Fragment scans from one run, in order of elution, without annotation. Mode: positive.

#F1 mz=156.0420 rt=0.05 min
[(72.9377,39.0); (73.9380,2.6); (74.0970,14.9); (90.9482,20.0); (91.9490,2.6); (108.9584,5.1); (113.9639,51.6); (114.9657,3.7); (115.9640,5.6); (130.0632,11.1); (131.9743,36.4); (132.9758,3.2); (133.9744,3.6); (156.0419,100.0)]

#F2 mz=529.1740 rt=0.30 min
[(143.0185,2.3); (157.0347,1.9); (185.0297,2.0); (187.0458,2.0); (199.9906,3.0); (223.0667,4.8); (265.0764,6.8); (346.0477,41.5); (346.0900,2.2); (347.0515,15.0); (348.0457,5.8); (367.1158,10.4); (383.0857,4.2); (529.1736,100.0)]

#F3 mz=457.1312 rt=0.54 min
[(55.8898,3.1); (70.0657,11.4); (72.0817,3.1); (86.0968,4.7); (110.0714,7.2); (129.1023,3.9); (158.1497,4.1); (457.1306,100.0)]

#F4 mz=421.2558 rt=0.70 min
[(73.9553,4.2); (75.9420,3.9); (83.0625,3.9); (95.0830,4.1); (98.0121,3.5); (118.0865,100.0); (239.0228,4.2); (245.1279,17.7); (290.3646,4.8); (304.1765,54.4); (412.3202,4.5)]

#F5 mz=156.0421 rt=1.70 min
[(72.9377,37.5); (74.0973,14.8); (90.9482,25.9); (101.9717,4.3); (108.9588,5.1); (113.9639,63.4); (114.9671,4.5); (115.9643,7.9); (130.0632,10.9); (131.9742,48.1); (132.9760,5.6); (156.0420,100.0)]

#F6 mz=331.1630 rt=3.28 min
[(57.9487,5.7); (60.0413,6.4); (61.9006,5.7); (77.0450,5.3); (86.0964,7.2); (91.0383,6.1); (93.0707,6.4); (131.0857,6.7); (147.1163,12.9); (157.9966,8.9); (285.1847,15.7); (331.1620,100.0)]

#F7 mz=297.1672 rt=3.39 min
[(65.0266,6.5); (97.1165,6.9); (146.0932,8.4); (217.8813,6.8); (268.1043,8.7); (297.1666,100.0)]

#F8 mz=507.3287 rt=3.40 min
[(70.0658,9.6); (86.0970,12.9); (199.7936,4.6); (337.2115,5.1); (361.2185,6.0); (487.3233,6.7); (507.3288,100.0)]

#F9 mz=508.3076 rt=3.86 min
[(89.9340,5.1); (129.0137,5.4); (140.0686,7.9); (144.0806,34.9); (168.1020,14.3); (180.1019,100.0); (217.0969,12.3); (274.1411,6.1); (292.6896,5.9); (293.1862,9.9); (305.1856,7.0); (383.1291,9.4); (463.2328,8.1); (508.3115,19.2)]

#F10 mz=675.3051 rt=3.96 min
[(122.0600,6.4); (179.0939,5.7); (180.1018,100.0); (230.8474,5.6); (383.1268,68.1); (470.2649,10.2)]

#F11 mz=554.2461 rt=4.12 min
[(56.0440,4.5); (61.9483,4.5); (68.9541,4.4); (87.9453,5.4); (89.9762,4.9); (153.9979,5.3); (158.8952,6.3); (169.8251,5.6); (278.3062,6.6); (376.8063,7.0); (536.2380,13.1); (554.2449,100.0)]

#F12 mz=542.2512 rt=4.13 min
[(54.0682,4.3); (101.1406,5.0); (140.0688,10.2); (417.7592,5.3); (542.2513,100.0)]

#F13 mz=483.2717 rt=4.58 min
[(55.0063,3.9); (65.9892,3.5); (75.0270,15.9); (77.0217,4.8); (81.0705,5.6); (126.0223,8.8); (129.8739,3.9); (162.0162,4.1); (174.0956,5.3); (197.0808,6.9); (377.8592,4.6); (446.3076,5.1); (465.2597,4.7); (483.2673,100.0)]

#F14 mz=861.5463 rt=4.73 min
[(261.7728,7.1); (355.2616,8.8); (431.2771,11.8); (435.2445,12.6); (453.2582,100.0); (667.4049,7.1); (716.3397,7.1)]

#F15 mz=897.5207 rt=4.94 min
[(71.9115,3.2); (80.9485,100.0); (174.9662,3.1); (218.9316,3.7); (431.2745,7.3); (453.2545,17.6); (489.2372,47.0); (489.3089,5.9); (490.2408,5.4); (588.4301,4.4)]

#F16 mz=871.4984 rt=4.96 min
[(60.0801,7.6); (373.3211,8.9); (407.1676,24.8); (409.1830,100.0); (409.2740,24.4); (410.1863,12.3); (424.1645,8.9); (426.1862,13.4); (427.1934,77.4); (444.1971,9.6); (445.2012,37.2); (462.2030,8.9); (463.2141,24.1); (574.6194,8.0)]

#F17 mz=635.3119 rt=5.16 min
[(180.1018,15.8); (224.0592,19.6); (242.0697,11.5); (254.0701,4.3); (331.1331,11.7); (349.1433,100.0); (350.1468,6.5); (361.1414,3.2); (367.1535,44.1); (385.1437,7.5); (456.2157,11.6); (510.2275,18.2); (635.3116,3.1)]

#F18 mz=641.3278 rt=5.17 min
[(212.0658,34.3); (224.0657,100.0); (315.1675,16.3); (337.1494,73.8); (338.1526,5.4); (349.1500,12.9); (641.3267,3.8)]

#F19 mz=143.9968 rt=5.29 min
[(56.9657,7.2); (79.0185,32.5); (84.9603,82.4); (88.0237,28.0); (97.0080,7.4); (97.0285,3.4); (102.9706,24.0); (104.0093,3.6); (120.0238,6.7); (120.9654,3.5); (120.9807,10.2); (121.9664,19.8); (122.0194,100.0); (134.0127,4.8)]

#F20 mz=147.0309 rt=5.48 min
[(64.9279,5.7); (91.0545,3.9); (97.0079,6.4); (102.9896,4.9); (105.0702,6.1); (119.0496,6.2); (122.0193,6.6); (123.9644,25.0); (124.0150,100.0); (130.0287,8.9); (142.0255,18.0); (147.0309,9.4)]

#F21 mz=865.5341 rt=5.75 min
[(80.9484,100.0); (437.2639,15.7); (473.2403,30.7); (474.2434,4.7)]

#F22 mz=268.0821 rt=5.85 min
[(66.0953,5.9); (118.0843,6.3); (167.1841,6.3); (200.0184,11.9); (221.0860,11.3); (235.8919,6.9); (236.9060,7.9); (245.1474,10.5); (268.0822,100.0)]

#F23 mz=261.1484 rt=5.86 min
[(99.0444,39.2); (101.0602,26.2); (119.0857,16.4); (133.1010,25.4); (135.0803,13.9); (147.0805,32.6); (159.0803,21.6); (163.0754,13.3); (199.1115,29.6); (201.1268,19.2); (215.1432,49.6); (225.1265,17.5); (243.1379,100.0); (261.1507,79.1)]

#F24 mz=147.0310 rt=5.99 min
[(56.9655,3.1); (64.9280,4.0); (84.0453,4.3); (91.0550,16.6); (119.0492,33.5); (122.0195,8.9); (123.9645,36.8); (124.0150,100.0); (124.1607,3.6); (130.0286,6.5); (142.0256,15.5); (147.0321,6.5)]

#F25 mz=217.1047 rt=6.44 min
[(64.9858,6.1); (80.9482,12.9); (128.9561,7.1); (157.0262,14.0); (167.0808,7.0); (171.0938,7.2); (217.1045,100.0)]

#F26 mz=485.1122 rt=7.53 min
[(63.9650,4.7); (71.9983,4.6); (485.1128,100.0)]

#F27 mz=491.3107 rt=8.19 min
[(94.9465,5.8); (182.9244,6.5); (247.9926,7.0); (341.2428,25.0); (375.1466,7.5); (491.3123,100.0)]

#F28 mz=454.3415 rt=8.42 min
[(59.9215,4.4); (76.9313,4.9); (172.0494,13.4); (305.2818,7.6); (454.3407,100.0)]

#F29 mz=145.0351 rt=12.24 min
[(84.9602,11.6); (97.0080,8.5); (102.9706,3.4); (121.9663,12.2); (122.0194,100.0); (145.0353,4.7)]

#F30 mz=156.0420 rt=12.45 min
[(72.9378,69.3); (73.9383,5.1); (74.0970,15.8); (90.9482,33.7); (108.9586,6.7); (113.9639,100.0); (114.9653,6.0); (115.9644,8.0); (130.0631,9.3); (131.9743,68.2); (132.9761,5.1); (133.9751,3.6); (156.0421,80.8)]

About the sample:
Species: Rattus norvegicus
Instrument: Q Exactive
Time: time point 4
Method: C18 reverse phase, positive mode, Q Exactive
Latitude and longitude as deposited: 42.06 N, 87.67 W
Strain: Sprague Dawley
Material: feces
Sleep: ad libitum
Extract: methanol-water methanol-water (1:1)
Treatment: prebiotic diet (GOS and polydextrose)
Data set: ONR Primary - Stool and Plasma
Keywords: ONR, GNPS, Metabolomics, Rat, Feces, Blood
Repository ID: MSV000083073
